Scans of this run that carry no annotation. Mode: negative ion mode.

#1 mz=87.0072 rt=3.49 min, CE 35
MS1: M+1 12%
87.0072 (999), 59.0123 (94), 59.9838 (54)

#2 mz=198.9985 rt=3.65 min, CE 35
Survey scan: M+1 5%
128.9952 (999), 68.9942 (255), 58.9924 (215), 146.9859 (151), 181.1332 (53)

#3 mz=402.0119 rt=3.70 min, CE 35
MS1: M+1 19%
212.0009 (999), 80.9636 (211), 79.9557 (205), 183.0412 (54), 249.9464 (45), 223.0602 (42), 110.9743 (41), 377.2672 (41)

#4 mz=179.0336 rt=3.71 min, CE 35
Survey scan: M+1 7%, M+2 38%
151.0150 (999), 62.9626 (470), 163.0385 (428), 135.0435 (340), 119.0485 (150), 72.9916 (139), 108.0438 (102), 80.9635 (58), 79.9558 (50)

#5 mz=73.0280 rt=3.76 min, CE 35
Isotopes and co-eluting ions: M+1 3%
73.0279 (999), 72.9916 (38)

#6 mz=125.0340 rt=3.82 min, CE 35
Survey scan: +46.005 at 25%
125.0338 (999), 81.0329 (559), 69.0328 (472), 50.0008 (450)

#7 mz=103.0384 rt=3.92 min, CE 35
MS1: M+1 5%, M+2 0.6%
59.0124 (999), 103.0384 (246)

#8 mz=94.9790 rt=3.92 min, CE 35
76.9685 (999), 94.9790 (528)

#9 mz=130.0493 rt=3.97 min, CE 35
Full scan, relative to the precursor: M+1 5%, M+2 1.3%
100.1387 (999), 64.2096 (844), 55.8488 (779)

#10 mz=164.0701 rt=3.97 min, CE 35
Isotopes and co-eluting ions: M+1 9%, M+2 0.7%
147.0436 (999), 164.0701 (543), 72.0075 (292), 121.0277 (52), 148.0469 (43)

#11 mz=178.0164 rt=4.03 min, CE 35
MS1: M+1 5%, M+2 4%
178.0164 (999), 80.9636 (258), 150.0214 (119), 70.0283 (112), 106.9792 (108), 79.9558 (102), 148.9996 (30), 121.9902 (23), 133.9900 (19), 94.9792 (18), 60.9916 (18), 134.0597 (12)

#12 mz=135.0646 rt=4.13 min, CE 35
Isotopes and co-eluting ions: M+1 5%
87.0436 (999), 85.0279 (164), 135.0646 (138), 109.9405 (95), 69.0330 (80), 71.0123 (78), 55.0175 (59)

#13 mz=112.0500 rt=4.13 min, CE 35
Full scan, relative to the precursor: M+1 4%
112.0501 (999), 68.9942 (74), 85.0281 (9)

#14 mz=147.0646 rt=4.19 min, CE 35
63.9608 (999), 75.0071 (914), 59.0125 (910), 58.0284 (593), 78.9573 (589), 89.0230 (486), 123.1171 (375)

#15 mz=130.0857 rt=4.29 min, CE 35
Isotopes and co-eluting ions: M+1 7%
130.0857 (999), 88.0388 (46), 58.0284 (31), 113.0589 (5)

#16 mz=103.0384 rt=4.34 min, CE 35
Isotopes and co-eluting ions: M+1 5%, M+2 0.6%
59.0124 (999), 103.0384 (254), 73.0280 (172)

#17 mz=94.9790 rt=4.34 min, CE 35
76.9684 (999), 94.9790 (521)

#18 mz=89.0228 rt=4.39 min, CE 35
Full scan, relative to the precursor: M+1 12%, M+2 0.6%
89.0228 (999), 71.0123 (34), 87.0072 (18), 66.0420 (6)

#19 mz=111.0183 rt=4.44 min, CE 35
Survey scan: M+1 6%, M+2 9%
68.9942 (999), 85.0279 (97), 69.0331 (71), 50.1184 (57), 58.6755 (57), 53.6390 (55)

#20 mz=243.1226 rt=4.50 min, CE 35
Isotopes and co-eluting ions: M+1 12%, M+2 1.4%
183.1011 (999), 181.1219 (451), 59.0123 (273), 111.0184 (193), 243.1229 (93), 225.1122 (65), 155.1060 (52), 139.1112 (52)

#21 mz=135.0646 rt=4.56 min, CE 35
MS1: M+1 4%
87.0436 (999), 92.0238 (349), 85.0280 (160), 109.9404 (147), 135.0649 (145), 69.0331 (110), 55.0175 (83), 71.0123 (81), 90.9698 (47)

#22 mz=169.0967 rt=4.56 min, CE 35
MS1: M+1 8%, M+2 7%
169.0966 (999), 130.0857 (135), 125.0955 (77), 94.9791 (57), 71.0123 (54), 140.0699 (52), 82.0281 (31), 99.0433 (27), 145.1908 (24), 68.0124 (21), 65.9967 (18), 75.9813 (17), 56.9380 (16)

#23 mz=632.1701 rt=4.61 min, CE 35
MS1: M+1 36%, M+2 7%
511.1570 (999), 602.1600 (192), 526.1785 (182), 525.1752 (138), 496.1340 (57)

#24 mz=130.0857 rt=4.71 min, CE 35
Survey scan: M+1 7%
130.0857 (999), 113.0596 (6)

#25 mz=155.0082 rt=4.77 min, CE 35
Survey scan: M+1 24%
111.0184 (999), 112.0218 (101)

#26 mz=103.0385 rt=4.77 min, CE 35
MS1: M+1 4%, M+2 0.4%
59.0124 (999), 59.0236 (847), 73.0279 (516), 103.0385 (314)

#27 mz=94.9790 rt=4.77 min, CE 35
76.9685 (999), 94.9790 (543)

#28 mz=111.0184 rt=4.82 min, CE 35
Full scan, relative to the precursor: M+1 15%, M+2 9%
111.0185 (999), 91.2432 (54), 92.3921 (46), 72.5385 (44), 51.5594 (41)

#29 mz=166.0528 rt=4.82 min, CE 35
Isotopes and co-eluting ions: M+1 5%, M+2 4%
166.0528 (999), 79.9558 (367), 68.9942 (64), 80.9635 (35)

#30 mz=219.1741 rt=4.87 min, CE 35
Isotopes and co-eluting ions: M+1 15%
219.1743 (999), 157.0754 (15)

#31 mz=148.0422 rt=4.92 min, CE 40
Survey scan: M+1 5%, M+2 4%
100.0389 (999), 148.0421 (909), 61.9868 (350), 63.9912 (293), 84.0437 (254), 75.0070 (234), 130.9805 (152), 72.0171 (150), 100.9708 (143)

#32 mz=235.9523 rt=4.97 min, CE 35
61.9868 (999), 220.1456 (58)

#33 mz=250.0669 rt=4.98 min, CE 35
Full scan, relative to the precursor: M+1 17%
61.9868 (999), 187.0709 (254), 166.0528 (208), 145.0602 (118), 127.0497 (111), 125.0704 (98), 169.0604 (75)

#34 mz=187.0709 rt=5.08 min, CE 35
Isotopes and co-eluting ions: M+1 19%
125.0704 (999), 145.0603 (779), 127.0496 (757), 58.0283 (339), 187.0710 (280), 169.0602 (168), 128.0336 (131), 101.0703 (111), 143.0809 (65)

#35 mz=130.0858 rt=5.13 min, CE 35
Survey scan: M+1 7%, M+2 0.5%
130.0857 (999), 86.0595 (8), 112.0389 (5)

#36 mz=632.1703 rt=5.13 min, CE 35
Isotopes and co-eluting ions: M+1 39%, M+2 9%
511.1569 (999), 602.1607 (194), 526.1799 (176), 525.1721 (130), 199.0367 (96), 498.1501 (53), 558.1680 (52)

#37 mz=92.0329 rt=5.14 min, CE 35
92.0329 (999), 90.0174 (35), 73.0099 (30), 74.0224 (24), 75.9888 (23), 75.9929 (14), 63.9575 (14), 52.0084 (12)

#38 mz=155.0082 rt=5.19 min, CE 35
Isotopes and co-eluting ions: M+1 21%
111.0184 (999), 112.0218 (111), 109.0393 (43)

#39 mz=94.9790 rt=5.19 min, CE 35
76.9685 (999), 94.9790 (490)

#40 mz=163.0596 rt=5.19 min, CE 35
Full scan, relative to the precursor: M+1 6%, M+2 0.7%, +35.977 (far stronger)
101.0228 (999), 163.0597 (539), 113.0229 (332), 71.0123 (313), 85.0280 (145), 83.0123 (126), 73.0280 (93), 59.0123 (84), 131.0334 (80), 89.0228 (47), 57.0330 (42)

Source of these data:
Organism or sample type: Mus musculus
Acquired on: Thermo Q Exactive Orbitrap
Run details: time: embryonic day 10; health: normal pregnancy (euglycemic); treatment: 13C-glucose infusion of dam for 3 hours; genotype: wild type dam; material: maternal serum
Title: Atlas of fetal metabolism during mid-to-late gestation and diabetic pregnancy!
